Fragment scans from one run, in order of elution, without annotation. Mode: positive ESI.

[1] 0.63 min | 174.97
ProductMz,Abundance
56.79,2685
93.18,2593
100.91,2037
106.99,3239
116.93,2176
120.95,2268
124.45,1944
124.97,2314
127.94,2361
133.98,3056
135.98,2084
136.97,3147
138.95,9999
139.06,1759
140.96,1991
142.98,1805
156.96,6113
158.98,2593
163.96,1852
168.92,1852
172.96,2639
174.97,6205

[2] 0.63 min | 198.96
ProductMz,Abundance
87.61,2035
92.63,2467
120.95,3159
122.94,1861
128.43,2121
129.34,2035
134.95,2986
138.95,9999
139.95,4760
140.96,4243
152.95,2727
156.96,7270
158.96,2208
158.99,1817
159.98,2164
168.92,2380
172.68,2035
173.97,2208
174.83,1817
174.97,2771
176.98,1948
192.98,1861

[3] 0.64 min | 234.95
ProductMz,Abundance
66.86,2240
95.03,2732
107.34,3115
115.98,2350
125.48,3388
143.29,2295
149.92,2678
172.45,3169
178.92,3005
182.92,3388
183.95,2295
186.94,2678
198.93,6991
200.92,4372
203.93,3115
208.62,2895
208.93,2295
211.92,2678
216.94,5956
218.95,2514
230.96,2405
234.95,9999

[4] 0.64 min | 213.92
ProductMz,Abundance
62.85,2727
83.93,2536
97.96,2392
106.96,5454
107.47,3205
115.97,4592
117.93,2488
120.94,2153
124.97,3779
125.97,2392
127.94,2440
133.91,2440
133.98,9999
134.48,2583
134.97,2966
142.99,6074
150.97,2345
154.95,4306
156.97,2583
163.97,2632
169.94,2488
172.97,2488

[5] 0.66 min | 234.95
ProductMz,Abundance
91.75,3288
104.03,3012
104.47,2739
115.96,3012
120.96,3562
128.36,3288
132.90,3288
156.96,2739
165.90,2807
165.93,4040
176.00,3081
178.92,2876
180.92,5273
192.95,3835
196.94,5410
197.94,3012
198.93,5136
200.95,4040
203.92,3220
216.94,4589
218.94,3357
234.95,9999

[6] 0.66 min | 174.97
ProductMz,Abundance
56.00,4211
58.25,2856
81.97,4060
83.29,3532
98.72,3532
106.97,4660
116.93,4060
117.93,2932
120.95,5712
125.48,3532
128.44,3083
132.94,4736
133.98,8422
134.94,3759
136.94,7895
138.95,9999
146.97,2780
156.96,9023
158.98,4963
163.96,3608
165.48,3984
174.97,8871

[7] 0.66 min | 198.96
ProductMz,Abundance
51.42,1980
114.20,2326
116.94,2278
116.98,2278
120.96,4604
121.95,2425
134.94,2178
136.94,2278
138.89,2822
138.95,9999
140.96,2376
143.01,2030
156.97,5644
157.97,2278
158.97,3515
158.98,1980
169.95,3117
170.06,2129
170.97,3366
174.97,4653
175.98,2475
198.96,2129

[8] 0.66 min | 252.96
ProductMz,Abundance
49.72,1683
120.94,2265
135.13,1974
149.90,2071
155.46,1974
163.51,2297
167.92,3108
168.93,1974
180.92,2395
190.42,1618
198.93,8705
199.92,2427
200.92,1780
208.92,1715
216.94,3496
217.97,1618
229.91,1618
234.95,9999
236.95,2588
236.99,1748
250.99,1618
252.96,2588

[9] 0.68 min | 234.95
ProductMz,Abundance
57.98,1933
89.16,2707
99.95,2873
132.91,2209
152.95,5414
160.04,3481
167.96,1933
174.98,1988
178.92,3315
179.98,2541
184.96,2209
186.94,2044
196.93,2927
197.94,2983
198.93,9999
199.92,2927
200.93,2597
205.03,2817
208.93,4973
214.91,1988
216.94,2927
234.95,2927

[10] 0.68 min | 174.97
ProductMz,Abundance
86.52,2221
98.61,2350
106.97,2008
108.96,2264
115.97,3845
116.97,1922
122.95,2136
128.75,2607
133.98,6752
134.99,2522
138.48,2051
138.95,4401
139.97,2264
140.96,2392
142.98,2563
143.49,3076
146.09,2307
154.97,2820
156.96,9999
157.96,2136
172.99,2392
174.97,7392

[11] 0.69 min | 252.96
ProductMz,Abundance
79.25,1615
138.96,1459
154.96,1562
158.92,1510
163.90,1224
165.90,1380
171.92,1510
177.92,1198
182.92,1328
198.93,2839
199.93,1276
208.93,2109
212.92,1224
216.94,7343
217.73,1406
218.93,1640
220.89,1224
234.95,9999
235.94,1640
236.94,2890
238.93,1510
252.97,2396

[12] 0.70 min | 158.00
ProductMz,Abundance
53.90,2876
75.69,2876
88.95,5751
97.96,4126
98.96,2375
106.96,9999
106.99,3249
113.08,2624
115.97,3188
116.93,5439
116.98,2688
121.95,2937
124.98,4250
125.47,2749
125.97,3874
129.56,2624
133.98,7372
134.48,6625
134.98,8061
142.99,5561
145.47,3874
153.95,2375

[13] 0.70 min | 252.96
ProductMz,Abundance
48.52,2121
89.02,2295
108.53,3073
138.97,2510
152.96,2510
162.01,2164
166.07,2380
180.92,5668
183.91,2295
198.93,9999
200.92,3679
214.41,2510
214.98,2683
216.94,5239
217.94,2164
221.92,2510
225.92,2424
230.93,2771
231.93,2727
234.95,9438
235.10,2251
252.95,2164

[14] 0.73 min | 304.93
ProductMz,Abundance
67.35,3664
121.15,7426
166.96,5346
170.96,3664
194.92,5444
206.90,4455
207.06,3564
209.87,4257
215.89,5546
227.88,6039
234.89,4851
237.88,4157
245.89,9999
247.90,3862
253.92,4355
255.89,4753
262.03,4951
262.41,4951
263.90,9008
264.90,4653
281.92,3960
286.91,4257

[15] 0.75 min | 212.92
ProductMz,Abundance
51.99,3725
72.10,3332
97.96,4575
98.46,3857
102.97,3203
107.46,3530
113.94,3530
115.05,3593
116.47,4052
116.93,6928
122.97,3137
124.97,3203
127.47,3203
133.98,9999
134.48,3269
136.98,4379
142.98,6664
156.94,3332
163.97,3203
164.97,3725
182.09,4248
198.01,3530

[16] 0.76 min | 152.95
ProductMz,Abundance
67.82,2697
74.62,2539
92.06,3491
107.04,2937
107.25,2697
107.77,3174
116.59,2697
116.93,4841
116.95,3174
134.94,9999
152.95,7538

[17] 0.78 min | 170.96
ProductMz,Abundance
82.07,2099
83.74,4399
85.78,2900
88.95,4099
89.16,1600
95.80,5898
106.96,6201
115.97,5097
116.93,8598
118.89,3701
120.94,3000
124.97,8700
133.98,9999
134.94,4599
135.94,3300
136.94,4399
140.96,4699
142.99,5497
143.48,3501
152.95,4399
156.99,3798
168.92,4199

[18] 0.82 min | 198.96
ProductMz,Abundance
72.10,2281
105.93,1749
108.07,2053
116.93,5248
117.94,2243
118.84,1900
120.95,6537
121.94,2167
122.95,3650
131.97,1940
134.94,3232
138.96,5439
140.96,3535
143.04,2091
156.96,9999
157.94,1940
158.97,5400
170.96,1749
174.97,7719
176.97,2700
181.92,2472
194.92,2015

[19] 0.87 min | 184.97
ProductMz,Abundance
80.09,3471
88.95,5707
89.45,2824
97.96,3471
97.99,2824
98.46,3471
106.97,3352
115.97,5468
116.93,2824
116.98,3059
118.93,3647
124.98,3000
133.98,8705
134.49,3706
138.97,2824
142.99,9999
143.48,3059
143.98,2942
144.98,3471
148.95,3293
154.95,2824
163.96,6528

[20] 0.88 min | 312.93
ProductMz,Abundance
173.91,2070
180.92,2171
190.42,2323
207.08,2171
212.88,2374
216.40,2929
224.93,2627
251.43,2727
258.90,6210
260.89,2424
260.91,2273
261.98,2121
269.92,3029
276.91,3686
277.90,2374
278.91,2474
281.90,2171
286.90,4343
289.91,2929
294.92,9999
295.92,3383
299.41,2575

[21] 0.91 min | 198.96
ProductMz,Abundance
57.24,4301
110.98,2849
112.99,3239
116.93,4523
118.34,3798
119.90,2680
120.96,6088
122.95,4917
129.87,3520
135.44,2680
138.96,8715
139.95,2849
140.98,2849
142.46,3017
150.95,2737
156.97,9999
174.97,8603
175.97,5248
176.98,6703
182.93,3798
189.02,2961
196.00,2905

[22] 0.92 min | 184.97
ProductMz,Abundance
96.94,2815
97.96,2759
104.96,2873
106.96,9999
109.03,2873
115.97,6323
116.97,3047
124.07,3047
124.98,5117
125.49,3506
125.97,3964
126.47,3332
131.26,2700
133.98,5517
134.48,2988
134.49,3964
142.99,5170
143.99,3276
145.96,3217
146.95,3391
154.96,2759
163.96,3217

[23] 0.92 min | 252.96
ProductMz,Abundance
73.46,1280
118.79,1449
134.95,1183
138.94,1498
154.95,1473
160.81,1183
180.87,1328
180.92,1666
182.92,1232
188.93,1352
198.32,1377
198.93,3840
199.93,1232
200.93,1208
201.93,1401
203.91,1424
208.92,1715
216.95,5917
218.94,1957
234.95,9999
236.94,1883
252.96,3332

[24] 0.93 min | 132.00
ProductMz,Abundance
115.96,9999
116.93,7309
117.96,1538
124.97,8461

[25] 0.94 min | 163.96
ProductMz,Abundance
97.95,3496
103.46,2798
106.96,3916
115.97,3147
116.00,2098
121.06,2517
124.97,6645
125.47,4196
130.07,2378
133.98,9999
134.16,489
134.95,2168
136.03,1258
136.95,4196
142.98,3496
152.95,2378
154.93,1119

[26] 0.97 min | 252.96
ProductMz,Abundance
54.96,1722
82.22,1821
84.73,2450
123.19,2053
141.16,1722
156.97,1788
180.92,3112
181.92,1722
185.94,1854
190.71,1755
191.93,1755
198.93,9999
200.93,2915
202.67,2185
216.94,4106
231.94,1953
234.95,5331
235.93,1920
236.94,2583
238.88,1887
247.42,2285
252.96,2815

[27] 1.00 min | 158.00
ProductMz,Abundance
88.95,1999
97.96,2186
106.96,6742
107.47,3161
114.15,2140
115.97,7441
116.47,2047
116.70,2325
116.93,2929
117.93,2279
120.96,2279
124.93,2279
124.97,9999
125.47,3022
133.98,9813
134.94,3674
134.98,5209
142.98,6791
143.49,2976
143.98,2372
144.48,3720
152.95,2279

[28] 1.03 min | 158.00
ProductMz,Abundance
88.96,2160
97.96,2512
98.96,2160
99.95,2612
106.96,9999
106.98,2964
115.97,2663
116.47,2462
116.97,2210
118.97,3518
119.76,2863
124.97,2863
125.47,2210
133.98,4875
134.00,2815
134.48,2462
134.94,2512
134.98,2462
137.97,3366
138.93,2160
143.49,3315
152.97,2863

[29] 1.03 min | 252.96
ProductMz,Abundance
57.70,1658
77.55,1545
79.54,1377
98.00,1966
139.43,1517
163.96,1489
180.92,2135
183.91,1938
198.93,6205
204.92,1489
205.96,1658
208.46,1377
208.93,1629
214.95,1489
216.94,3791
218.96,1489
222.95,1377
234.95,9999
235.95,2219
238.92,1658
239.41,1433
252.96,3061

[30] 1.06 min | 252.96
ProductMz,Abundance
81.31,1522
94.95,1799
100.32,1384
109.67,1454
120.65,1557
120.96,1695
143.76,1972
168.93,1522
180.91,1695
180.94,1765
198.93,5815
199.42,1833
200.93,1626
208.94,1937
216.94,5292
218.94,1799
230.93,1592
232.86,2180
234.95,9999
235.94,3391
236.95,2180
247.15,1626

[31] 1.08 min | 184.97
ProductMz,Abundance
58.43,1528
88.96,1736
92.82,1459
97.95,1597
97.98,1632
106.96,2361
115.97,5346
116.23,1597
116.47,2326
116.93,1493
118.94,2014
120.96,2084
124.97,3576
133.98,9999
134.48,1736
134.98,1875
136.47,1805
142.96,2048
142.99,1562
143.49,2084
147.45,2153
164.08,1493

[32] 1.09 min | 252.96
ProductMz,Abundance
54.91,1600
58.91,1415
61.42,1160
70.42,1484
129.86,1322
130.67,1438
138.97,1647
141.99,1252
152.94,1299
174.93,1368
180.92,2761
193.89,1368
198.93,4223
200.44,1276
200.92,1577
214.88,1114
216.94,5917
217.94,1207
234.95,9999
235.95,1671
236.95,1926
252.95,3759

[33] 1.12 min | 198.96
ProductMz,Abundance
58.91,2440
71.06,2917
81.80,2500
89.29,2380
106.96,3154
110.37,2798
116.45,2440
116.93,3215
120.95,5180
122.96,2380
131.98,2380
133.96,2739
138.95,9999
140.96,5654
140.98,3095
149.59,3630
156.96,9462
158.97,4941
168.97,2619
174.98,4226
176.98,6249
186.93,3034

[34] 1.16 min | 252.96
ProductMz,Abundance
99.44,2451
108.44,2597
134.99,2695
152.93,2793
153.05,2990
156.97,2646
158.93,2793
165.98,3530
167.91,4167
187.48,2844
198.92,5786
199.95,2549
200.93,3579
200.97,3088
208.92,3774
212.92,2793
216.93,9804
217.94,3872
234.95,9999
238.95,2500
240.45,3039
252.95,4951

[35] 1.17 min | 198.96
ProductMz,Abundance
49.11,2261
54.27,1913
61.58,1913
88.13,4826
97.01,2347
117.28,2391
120.95,4653
122.95,3174
123.79,1913
132.56,2304
138.72,2347
138.96,6913
139.97,2217
156.91,2610
156.96,9999
158.97,2130
174.49,1999
174.97,7128
175.01,2174
175.97,2043
176.97,3174
182.98,2174

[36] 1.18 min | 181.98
ProductMz,Abundance
54.59,2341
88.95,3796
90.58,2341
97.96,4113
110.90,2785
113.97,2595
115.97,3796
116.93,3100
124.97,6074
133.96,2531
133.98,9999
134.92,2785
134.94,2341
138.96,2468
142.98,6074
148.95,2279
152.96,3545
154.97,2531
155.90,2405
156.97,1518
172.96,3672
174.97,2405

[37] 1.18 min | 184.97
ProductMz,Abundance
53.88,1462
81.85,2159
88.95,1495
104.04,1495
107.46,2624
115.96,1727
116.93,2790
117.46,1561
120.92,1495
120.96,2126
133.98,9999
134.48,2824
136.95,1661
142.98,2491
143.49,3921
145.96,1893
154.96,1661
156.97,1495
168.92,1628
170.95,1927
174.98,2590
176.98,1927

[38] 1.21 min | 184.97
ProductMz,Abundance
68.63,2549
88.96,3076
97.96,4614
98.46,2595
100.93,2500
106.97,7646
115.97,7499
124.98,9999
125.48,2500
133.98,9086
134.48,2549
134.94,2739
134.98,2739
135.97,2595
136.95,2307
142.98,6825
152.95,2837
154.96,2500
156.98,2595
162.91,2307
163.97,3029
172.41,2356

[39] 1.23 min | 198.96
ProductMz,Abundance
67.48,2722
98.33,2585
98.38,3061
107.00,2654
115.98,3606
120.96,2925
122.95,6733
127.88,2925
134.94,3401
135.11,3264
138.95,8368
139.96,3264
140.96,3537
156.96,9862
157.96,3198
158.96,2856
159.95,2788
162.91,2654
174.85,3469
174.97,9999
175.96,3130
196.91,2722

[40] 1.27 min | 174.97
ProductMz,Abundance
83.96,2541
106.97,2541
116.97,3149
117.03,3039
118.92,2320
120.95,2927
120.95,2430
121.39,3205
123.95,3093
124.98,3369
125.03,2983
132.94,3535
133.97,3425
134.94,3369
138.95,5522
142.98,2541
152.95,2430
156.97,9999
157.96,2375
158.97,2651
170.95,5580
174.97,6410

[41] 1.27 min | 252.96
ProductMz,Abundance
48.89,1699
49.16,1603
104.52,1538
117.45,1571
138.97,3174
143.00,1666
156.97,1634
158.92,1699
180.92,1987
183.91,3781
198.93,8110
199.93,1763
205.91,1538
207.93,1763
209.92,1859
216.94,5703
218.93,2693
230.41,1763
234.95,9999
235.95,1571
249.91,1571
252.95,4294

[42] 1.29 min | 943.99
ProductMz,Abundance
283.03,533
560.94,666
563.08,666
719.71,2866
728.37,1800
787.97,1400
799.30,2666
831.09,2534
833.69,2333
841.14,1933
849.96,600
856.10,2066
861.66,933
937.97,1800
943.98,9999
944.11,3401

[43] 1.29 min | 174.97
ProductMz,Abundance
45.42,2486
67.34,2328
72.13,2221
78.70,3227
96.96,2434
97.62,2434
98.10,2275
102.37,2486
106.51,3069
115.97,5395
120.95,4021
124.98,3598
126.97,2221
134.94,2380
138.95,9999
146.97,2380
148.95,2434
152.95,4233
156.96,6401
158.98,2539
173.47,3440
174.97,6293

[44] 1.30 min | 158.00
ProductMz,Abundance
46.27,4589
51.85,2049
63.25,1803
88.95,4179
97.96,9999
105.04,3115
106.97,4016
115.97,5000
116.18,3606
116.93,7870
116.95,5000
117.47,3278
120.94,6313
120.96,2213
124.98,3689
133.98,5737
134.48,4343
136.93,4016
138.95,3278
142.99,4343
152.95,3935
153.87,3278

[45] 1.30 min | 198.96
ProductMz,Abundance
81.30,2968
112.01,3332
114.17,3152
114.96,3091
116.93,2910
120.94,2727
121.40,2485
122.95,3029
125.00,2910
138.96,3818
139.96,3515
140.96,2485
152.95,3152
156.96,7514
157.96,3152
158.97,9027
168.94,2666
170.08,2485
174.97,9999
175.97,3696
176.98,5151
179.98,3091

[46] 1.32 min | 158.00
ProductMz,Abundance
45.49,2099
88.95,2651
95.54,2651
97.96,2099
106.96,3039
107.96,2209
108.20,2430
115.97,4309
116.93,2320
116.98,1933
124.97,7568
124.99,3149
125.97,2651
133.98,9999
134.94,3591
137.97,1933
138.95,2597
139.77,2873
140.96,2597
142.98,2983
143.49,4199
152.95,2541

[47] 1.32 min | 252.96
ProductMz,Abundance
58.18,1913
80.44,2112
138.97,1952
153.95,1832
156.95,2112
158.94,1872
161.24,1832
164.92,1913
165.90,1992
167.93,1793
182.92,1872
186.94,2231
198.93,8686
204.95,2071
208.58,2430
216.94,9999
217.94,4541
234.18,2112
234.95,9682
236.96,2311
240.43,2151
252.95,3625

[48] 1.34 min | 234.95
ProductMz,Abundance
88.09,3913
97.83,4130
106.97,6523
111.03,5541
133.92,4672
140.92,6303
160.90,4021
164.69,5654
165.94,5541
176.50,5000
178.93,4130
180.92,5219
182.90,5327
194.90,5434
198.93,9999
201.95,4021
208.92,4565
212.94,5654
215.91,4348
216.94,9457
218.94,5327
234.95,8041

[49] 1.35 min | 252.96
ProductMz,Abundance
89.10,1708
95.34,1653
105.43,1490
124.50,1463
128.23,1193
132.90,1517
156.97,1328
165.92,1409
180.92,3332
188.93,1138
198.92,4743
200.93,1328
208.92,1788
214.93,1138
216.94,5502
218.94,2250
221.93,1355
222.42,1219
231.44,1382
234.95,9999
236.94,3388
252.95,2059

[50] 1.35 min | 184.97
ProductMz,Abundance
63.71,1180
68.94,1157
70.61,964
97.96,1927
104.98,1252
111.96,940
115.97,5468
116.47,1277
116.97,1205
118.93,1277
119.43,1036
124.98,4265
125.47,1133
125.97,1326
133.98,9999
134.48,1349
134.94,1060
142.98,1952
152.96,1422
156.97,1252
169.94,1422
183.09,1180

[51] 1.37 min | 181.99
ProductMz,Abundance
55.74,4172
88.96,7748
97.96,5297
101.96,2780
106.97,2846
115.97,3774
120.95,2915
124.98,5829
125.47,2981
130.98,2517
133.98,9999
135.94,2649
136.95,3444
138.96,2649
142.99,3047
149.02,2780
150.95,3112
152.95,2846
156.96,3774
158.97,2780
171.96,2517
174.98,2318

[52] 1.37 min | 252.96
ProductMz,Abundance
59.41,1576
69.56,1929
120.95,1608
145.74,1769
165.90,1608
168.93,1769
174.97,1865
179.41,1672
180.92,4438
182.91,1576
183.93,1543
194.45,1736
198.93,9999
200.92,2058
208.92,3086
216.94,5883
221.93,1993
229.16,1736
234.95,6493
235.95,2347
236.95,2959
239.94,1672

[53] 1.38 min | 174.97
ProductMz,Abundance
85.11,2114
88.41,1950
97.96,2763
100.22,2032
116.98,3618
118.92,2073
120.94,5732
120.96,3171
122.95,3740
125.99,2114
128.99,2032
134.06,1992
134.48,2357
134.98,2276
136.94,2602
138.95,6298
139.95,2154
154.96,2357
156.96,7763
172.48,2195
173.47,2398
174.97,9999

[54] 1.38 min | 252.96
ProductMz,Abundance
71.39,1555
81.41,1463
86.94,1372
93.69,1372
140.87,1586
149.91,1708
159.82,1494
173.03,1525
174.98,2408
175.96,1463
180.92,2347
183.92,1830
192.94,1708
198.93,4604
198.95,1555
200.94,3354
201.45,1555
211.92,1616
216.94,4360
234.95,9999
236.95,3171
252.95,1647

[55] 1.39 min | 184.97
ProductMz,Abundance
88.95,2319
97.96,7729
106.96,5122
115.97,5795
116.93,2463
118.92,1981
122.97,2849
124.98,2221
126.97,2221
128.94,2367
133.95,2029
133.98,9999
134.98,4348
135.97,2656
138.97,2705
142.98,6279
143.00,2367
143.98,2610
152.99,2512
156.97,2125
162.95,2270
163.97,3332

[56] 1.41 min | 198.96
ProductMz,Abundance
66.07,2263
80.75,1926
89.10,1452
114.94,1520
116.93,1520
117.46,1588
120.95,1791
122.95,3413
131.99,1689
134.73,1621
138.95,6791
156.96,6484
157.95,2060
158.96,1452
174.97,9999
174.99,4526
175.98,1756
176.98,2939
177.99,1892
178.91,1452
194.43,1655
194.99,1791

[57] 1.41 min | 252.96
ProductMz,Abundance
49.25,2186
74.34,2307
79.53,2024
80.65,2024
112.92,2226
163.69,2267
172.97,2226
177.94,2429
180.92,5385
182.39,2106
182.91,2793
198.93,7612
199.92,3037
199.93,2024
200.93,2632
203.95,1983
208.93,3037
216.94,5263
217.43,2348
234.95,9999
235.95,5668
252.96,2590

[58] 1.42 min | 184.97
ProductMz,Abundance
96.45,2683
97.97,4877
98.45,3354
106.96,9999
115.97,9452
118.94,2744
120.94,3049
124.97,7074
125.48,3110
133.98,4572
138.96,3476
139.01,2622
142.98,5790
143.00,3171
143.49,4023
143.49,3901
145.95,3049
155.49,2683
156.97,3171
164.47,3293
172.97,3049
176.97,4206

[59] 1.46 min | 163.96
ProductMz,Abundance
72.21,5361
89.45,5258
97.95,2680
115.97,3918
116.93,4123
120.02,3813
122.02,2783
124.97,9999
126.48,3813
132.94,4846
133.98,7216
134.15,1340
134.48,5566
136.95,4226
140.92,1855
142.98,5361
146.02,4638
152.95,2578
156.96,2990
163.97,1134

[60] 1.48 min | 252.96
ProductMz,Abundance
83.62,2102
94.14,1720
112.43,1878
148.22,1465
152.64,1592
154.96,1942
165.90,1815
168.93,1625
174.93,2134
180.93,1656
182.91,2389
184.04,1465
186.40,1720
194.91,1656
195.92,1496
198.93,5605
203.93,1560
216.94,9999
218.59,1625
230.94,1560
234.95,6816
252.95,2961

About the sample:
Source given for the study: Actinomyces
Acquired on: maXis
Study: ICBG Stuffs Upload
Tags: proteomics
